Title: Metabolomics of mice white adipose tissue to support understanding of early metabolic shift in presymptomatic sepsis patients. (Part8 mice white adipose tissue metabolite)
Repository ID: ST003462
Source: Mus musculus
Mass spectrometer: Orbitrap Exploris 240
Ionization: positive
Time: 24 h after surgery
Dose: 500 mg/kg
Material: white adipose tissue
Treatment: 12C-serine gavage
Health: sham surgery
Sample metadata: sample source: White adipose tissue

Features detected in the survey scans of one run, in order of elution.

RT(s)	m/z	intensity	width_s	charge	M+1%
697	215.126	6.2e4	4	-	-
697	154.123	5.5e4	5	-	-
698	369.428	8.0e4	9	-	-
698	532.710	7.6e4	28	-	-
698	481.890	6.1e4	5	-	-
698	297.242	5.5e4	3	-	-
698	608.385	5.5e4	6	-	-
699	371.363	3.3e5	5	-	-
699	377.326	1.4e5	13	-	-
699	153.127	8.2e4	16	-	-
699	422.311	6.6e4	3	-	-
699	533.340	6.4e4	12	-	-
699	135.102	6.0e4	7	-	-
699	438.379	5.8e5	9	-	-
699	237.221	1.6e5	5	-	-
699	285.298	8.5e4	150	-	-
699	361.222	7.4e4	14	-	-
699	719.703	7.2e4	16	-	-
699	125.032	6.9e4	45	-	-
699	230.183	6.7e4	30	-	-
700	255.232	4.0e5	7	1	21
700	272.258	2.3e5	7	-	-
700	277.214	1.4e5	6	-	-
700	339.251	1.1e5	5	-	-
700	184.133	6.3e4	8	-	-
701	394.353	2.6e5	9	-	-
701	230.890	7.1e4	28	-	-
701	404.311	6.9e4	4	-	-
701	317.269	5.7e4	3	-	-
701	549.508	5.6e4	5	-	-
701	315.253	4.9e5	6	1	20
701	129.091	6.8e4	12	-	-
701	331.889	5.9e4	5	-	-
701	284.267	5.5e4	3	-	-
702	206.988	7.5e4	15	-	-
702	199.133	6.0e4	4	-	-
702	133.962	5.3e4	5	-	-
702	267.268	7.6e4	28	-	-
702	337.235	7.5e4	5	-	-
702	89.964	7.3e4	5	-	-
702	88.022	6.8e4	26	-	-
702	172.170	6.7e4	13	-	-
703	340.358	2.0e5	24	-	-
703	747.567	1.0e5	13	-	-
704	551.345	8.9e4	12	-	-
704	184.144	6.3e4	6	-	-
704	702.537	3.6e5	8	-	-
704	393.298	2.5e5	12	1	30
704	694.496	1.7e5	41	-	-
704	402.358	1.0e5	41	-	-
704	579.361	8.8e4	9	-	-
704	446.802	8.4e4	63	-	-
704	388.342	8.2e4	12	-	-
704	269.211	7.6e4	42	-	-
704	143.107	7.4e4	26	-	-
704	343.296	6.6e4	11	-	-
704	481.890	6.4e4	5	-	-
704	148.097	6.3e4	7	-	-
704	113.096	6.1e4	9	-	-
704	454.767	5.2e4	5	-	-
705	270.316	1.5e5	6	-	-
705	445.288	1.0e5	9	-	-
705	241.180	7.6e4	21	-	-
705	67.054	6.8e4	8	-	-
705	260.194	6.7e4	7	-	-
705	522.753	6.1e4	16	-	-
705	288.290	6.1e4	5	-	-
705	142.123	5.9e4	7	-	-
705	111.044	5.9e4	7	-	-
706	554.176	6.0e5	5	1	46
706	371.101	3.4e5	6	1	32
706	537.149	1.3e5	4	-	-
706	129.055	1.2e5	16	-	-
706	359.243	7.1e4	18	-	-
706	319.284	6.7e4	22	-	-
706	163.075	7.3e4	92	-	-
706	244.227	7.2e4	13	-	-
706	477.301	7.0e4	3	-	-
706	716.437	6.7e4	16	-	-
706	328.012	5.8e4	12	-	-
706	422.804	5.5e4	9	-	-
707	131.070	7.9e4	137	-	-
707	518.813	7.2e4	26	-	-
707	470.812	6.7e4	7	-	-
707	141.001	6.6e4	7	-	-
708	744.455	1.2e5	7	-	-
708	311.164	1.1e5	5	-	-
708	449.360	9.6e4	32	-	-
708	543.842	7.9e4	46	-	-
708	556.442	6.4e4	10	-	-
708	658.510	4.8e5	7	1	40
708	444.405	9.0e4	26	-	-
708	177.956	7.7e4	36	-	-
708	257.248	7.3e4	17	-	-
708	309.241	7.3e4	11	-	-
708	229.143	7.1e4	26	-	-
708	103.050	6.7e4	28	-	-
708	245.051	6.4e4	6	-	-
708	200.164	6.2e4	3	-	-
708	529.332	6.2e4	4	-	-
709	427.378	2.4e5	34	-	-
709	609.380	1.1e5	45	-	-
709	119.086	7.3e4	39	-	-
709	230.183	6.5e4	4	-	-
709	595.371	6.5e4	11	-	-
709	282.204	5.9e4	5	-	-
709	514.790	5.6e4	7	-	-
710	557.348	1.1e5	170	-	-
710	608.386	6.2e4	5	-	-
710	377.326	1.1e5	18	-	-
710	193.159	7.8e4	14	-	-
710	320.921	5.4e4	5	-	-
711	369.384	2.5e5	8	-	-
711	271.206	1.2e5	7	-	-
711	521.829	9.6e4	11	-	-
711	587.868	8.1e4	16	-	-
711	207.174	7.1e4	11	-	-
711	538.539	6.5e4	34	-	-
711	281.211	6.3e4	6	-	-
711	160.982	5.7e4	6	-	-
711	202.144	5.5e4	6	-	-
712	434.852	7.3e4	9	-	-
712	297.242	7.2e4	9	-	-
712	571.461	2.3e5	8	-	-
712	684.203	6.8e4	22	-	-
712	158.962	6.6e4	7	-	-
712	121.954	6.4e4	15	-	-
712	337.932	6.0e4	6	-	-
713	804.490	1.0e5	6	-	-
713	93.070	6.9e4	3	-	-
714	730.531	1.2e5	7	-	-
714	174.962	8.3e4	168	-	-
714	619.527	7.8e4	47	-	-
714	617.384	6.1e4	9	-	-
714	481.890	6.4e4	9	-	-
714	268.227	6.0e4	8	-	-
714	184.144	5.4e4	6	-	-
715	527.435	2.5e5	7	-	-
715	185.154	7.2e4	7	-	-
715	89.964	6.8e4	28	-	-
715	246.243	5.5e4	5	-	-
716	440.410	4.7e5	5	1	32
716	377.229	2.1e5	6	-	-
716	686.505	1.7e5	8	-	-
716	287.269	6.9e4	5	-	-
716	142.123	6.0e4	5	-	-
716	348.274	1.1e5	5	-	-
716	136.990	7.6e4	66	-	-
716	215.126	7.3e4	53	-	-
716	133.961	5.7e4	8	-	-
716	632.277	5.6e4	16	-	-
717	270.279	1.7e5	5	-	-
717	230.890	5.8e4	12	-	-
718	327.078	8.8e4	85	-	-
718	489.314	7.7e4	5	-	-
718	579.361	6.7e4	9	-	-
718	150.112	6.1e4	20	-	-
718	511.327	5.5e4	6	-	-
718	200.165	8.5e4	17	-	-
718	114.055	7.0e4	13	-	-
718	67.054	6.4e4	7	-	-
718	369.429	6.1e4	4	-	-
718	245.051	5.7e4	6	-	-
719	642.479	2.3e5	9	1	41
720	300.290	3.5e5	6	1	23
720	388.394	2.3e5	7	-	-
720	322.272	8.1e4	4	-	-
720	395.356	6.6e4	4	-	-
720	556.441	6.5e4	24	-	-
720	549.507	6.2e4	6	-	-
720	246.178	5.9e4	34	-	-
720	135.969	5.9e4	7	-	-
720	184.133	7.9e4	9	-	-
720	129.048	6.3e4	7	-	-
720	225.185	5.6e4	10	-	-
721	113.096	7.7e4	150	-	-
721	331.889	7.0e4	17	-	-
721	573.358	6.2e4	5	-	-
721	154.123	6.0e4	11	-	-
721	659.481	5.6e4	8	-	-
721	719.703	5.4e4	7	-	-
721	73.969	5.3e4	11	-	-
722	533.280	1.5e5	7	-	-
722	470.812	6.1e4	10	-	-
722	197.117	6.0e4	9	-	-
722	328.012	5.4e4	6	-	-
722	564.359	8.1e4	33	-	-
722	684.203	7.1e4	20	-	-
722	237.221	6.2e4	9	-	-
722	444.405	5.9e4	7	-	-
722	284.267	5.3e4	6	-	-
723	598.452	2.7e5	9	1	33
723	192.008	8.4e4	18	-	-
723	512.415	8.3e4	82	-	-
723	431.778	6.3e4	10	-	-
723	537.463	6.3e4	16	-	-
724	297.242	7.0e4	26	-	-
724	187.096	6.9e4	19	-	-
724	326.147	6.7e4	9	-	-
724	244.227	6.1e4	4	-	-
724	143.107	6.5e4	9	-	-
724	193.159	6.3e4	9	-	-
725	245.051	6.7e4	5	-	-
725	467.301	5.9e4	6	-	-
725	168.102	5.3e4	7	-	-
726	554.429	2.6e5	9	-	-
726	88.022	6.6e4	9	-	-
726	230.183	6.2e4	17	-	-
726	206.988	5.7e4	8	-	-
727	746.563	1.2e5	7	-	-
727	139.112	8.1e4	118	-	-
727	760.463	5.7e4	10	-	-
727	388.342	1.6e5	6	-	-
727	518.812	7.6e4	34	-	-
727	481.890	5.9e4	5	-	-
727	155.047	5.5e4	8	-	-
728	555.430	7.8e4	7	-	-
728	529.332	5.8e4	5	-	-
728	309.241	5.4e4	5	-	-
728	241.180	5.4e4	7	-	-
729	142.123	6.9e4	7	-	-
729	218.211	5.9e4	5	-	-
729	154.123	5.7e4	7	-	-
729	695.500	5.5e4	5	-	-
729	543.842	8.7e4	9	-	-
729	617.385	7.4e4	12	-	-
729	528.768	7.3e4	13	-	-
729	207.159	7.0e4	6	-	-
729	106.086	5.8e4	6	-	-
729	366.373	5.5e4	5	-	-
730	510.400	2.2e5	11	1	30
730	702.536	1.3e5	8	-	-
730	609.380	9.1e4	39	-	-
730	148.097	6.7e4	14	-	-
730	207.174	5.8e4	21	-	-
730	318.264	5.6e4	7	-	-
731	549.416	6.1e4	8	-	-
731	233.175	5.9e4	6	-	-
731	343.296	5.9e4	5	-	-
731	730.531	9.4e4	5	-	-
731	257.247	8.2e4	19	-	-
731	196.126	6.3e4	7	-	-
731	230.890	5.8e4	4	-	-
731	135.969	5.6e4	5	-	-
732	658.510	1.9e5	7	-	-
732	237.185	7.3e4	11	-	-
732	153.127	6.8e4	18	-	-
732	97.101	6.6e4	16	-	-
732	143.107	6.1e4	5	-	-
732	365.303	6.0e4	4	-	-
732	237.221	5.5e4	5	-	-
733	347.125	6.2e4	6	-	-
733	614.484	2.5e5	7	1	32
733	344.316	1.7e5	6	-	-
733	267.230	8.6e4	16	-	-
733	313.310	7.0e4	51	-	-
733	114.055	6.3e4	4	-	-
733	215.164	5.7e4	5	-	-
733	245.051	5.6e4	6	-	-
733	184.133	5.5e4	7	-	-
734	466.374	1.6e5	10	1	39
734	279.232	6.7e4	34	-	-
734	549.507	6.4e4	6	-	-
734	532.710	6.3e4	12	-	-
734	103.050	6.0e4	12	-	-
735	297.279	1.9e5	8	-	-
735	197.154	8.6e4	35	-	-
735	197.117	7.0e4	13	-	-
735	168.102	6.9e4	12	-	-
735	253.946	6.9e4	12	-	-
735	177.112	6.3e4	5	-	-
735	522.754	6.0e4	5	-	-
735	185.154	5.5e4	5	-	-
735	239.127	5.3e4	7	-	-
736	337.272	1.1e5	14	-	-
736	481.891	5.9e4	8	-	-
737	570.457	2.6e5	7	1	38
737	474.415	9.6e4	35	-	-
737	471.796	6.6e4	5	-	-
737	233.175	6.5e4	41	-	-
737	359.243	6.1e4	16	-	-
738	631.392	6.9e4	5	-	-
738	551.346	6.4e4	4	-	-
738	470.812	6.3e4	7	-	-
738	496.421	6.0e4	6	-	-
738	155.047	5.8e4	11	-	-
738	220.935	5.4e4	10	-	-
739	642.479	1.9e5	7	-	-
739	115.039	1.6e5	73	-	-
739	287.258	8.6e4	12	-	-
739	521.829	7.9e4	22	-	-
739	503.799	7.9e4	49	-	-
739	469.296	7.7e4	30	-	-
739	130.123	6.8e4	5	-	-
739	206.988	6.2e4	22	-	-
739	533.340	5.5e4	5	-	-
739	579.361	7.1e4	5	-	-
739	315.253	6.6e4	20	-	-
739	469.329	6.3e4	12	-	-
739	67.054	6.1e4	7	-	-
739	804.490	5.9e4	14	-	-
739	158.962	5.8e4	3	-	-
740	526.431	2.7e5	7	1	29
740	246.862	9.5e4	222	-	-
740	85.101	7.0e4	20	-	-
740	608.386	6.8e4	6	-	-
740	691.350	6.2e4	4	-	-
740	716.437	6.0e4	15	-	-
740	114.055	5.8e4	3	-	-
741	480.373	1.1e5	29	-	-
741	549.507	7.5e4	3	-	-
741	337.932	6.9e4	3	-	-
741	152.969	6.4e4	17	-	-
741	431.777	6.0e4	14	-	-
741	601.374	7.6e4	18	-	-
741	190.988	7.4e4	97	-	-
741	246.178	6.6e4	16	-	-
741	127.112	6.5e4	12	-	-
741	285.206	6.2e4	16	-	-
741	141.001	5.7e4	4	-	-
741	284.267	5.3e4	7	-	-
742	477.301	8.8e4	40	-	-
742	555.354	7.0e4	9	-	-
742	267.268	7.0e4	11	-	-
742	230.183	6.7e4	7	-	-
743	479.371	3.3e5	31	-	-
743	482.405	2.8e5	7	1	28
743	184.133	7.1e4	5	-	-
743	422.348	1.0e5	16	-	-
743	309.240	9.9e4	19	-	-
743	619.527	8.9e4	70	-	-
743	320.920	6.0e4	5	-	-
744	573.358	7.6e4	24	-	-
744	197.117	5.3e4	4	-	-
745	598.452	2.1e5	8	1	42
745	385.379	1.9e5	7	1	30
745	504.389	8.0e4	10	-	-
745	193.159	7.7e4	17	-	-
745	237.185	7.4e4	81	-	-
745	196.126	5.8e4	10	-	-
745	331.284	4.7e5	9	1	19
745	313.274	4.0e5	8	1	23
745	438.379	2.8e5	8	-	-
745	632.277	8.6e4	33	-	-
745	380.337	7.9e4	34	-	-
745	142.123	6.9e4	14	-	-
745	306.300	6.4e4	10	-	-
745	445.288	6.2e4	7	-	-
746	289.274	2.8e5	7	1	21
746	394.353	2.0e5	9	-	-
746	369.240	8.1e4	5	-	-
746	181.987	7.2e4	20	-	-
746	230.890	6.0e4	13	-	-
746	253.946	5.8e4	9	-	-
746	148.097	5.6e4	5	-	-
747	427.303	2.3e5	9	-	-
747	347.125	7.3e4	34	-	-
747	670.232	5.7e4	5	-	-
747	439.379	2.2e5	25	1	33
747	350.327	1.5e5	10	-	-
747	377.326	1.4e5	6	-	-
747	565.855	9.4e4	45	-	-
747	158.962	6.3e4	7	-	-
747	549.507	5.4e4	7	-	-
748	387.310	8.1e4	4	-	-
748	532.710	7.6e4	8	-	-
748	199.133	7.3e4	55	-	-
748	73.969	6.7e4	22	-	-
748	402.358	6.7e4	9	-	-
748	305.249	5.8e4	5	-	-
748	337.932	5.7e4	5	-	-
748	187.096	5.6e4	11	-	-
749	333.300	2.5e5	13	-	-
749	554.428	2.2e5	7	1	34
749	481.891	7.6e4	11	-	-
749	446.802	7.3e4	39	-	-
749	67.054	6.3e4	9	-	-
749	343.296	6.1e4	11	-	-
749	203.107	5.9e4	9	-	-
749	195.101	5.8e4	15	-	-
749	192.008	6.3e4	9	-	-
749	106.086	6.1e4	22	-	-
749	125.032	6.1e4	18	-	-
749	152.969	5.9e4	19	-	-
749	716.437	5.5e4	5	-	-
750	348.275	2.0e5	6	-	-
750	177.956	7.8e4	72	-	-
750	538.539	6.9e4	16	-	-
751	503.887	9.8e4	22	-	-
751	153.127	7.6e4	8	-	-
751	319.284	6.9e4	43	-	-
751	155.047	5.4e4	3	-	-
751	533.341	6.2e4	4	-	-
752	546.488	7.6e4	18	-	-
752	447.283	6.0e4	7	-	-
752	267.158	5.3e4	7	-	-
752	510.400	2.0e5	8	-	-
752	315.134	8.5e4	60	-	-
752	97.101	7.5e4	26	-	-
752	595.372	7.5e4	26	-	-
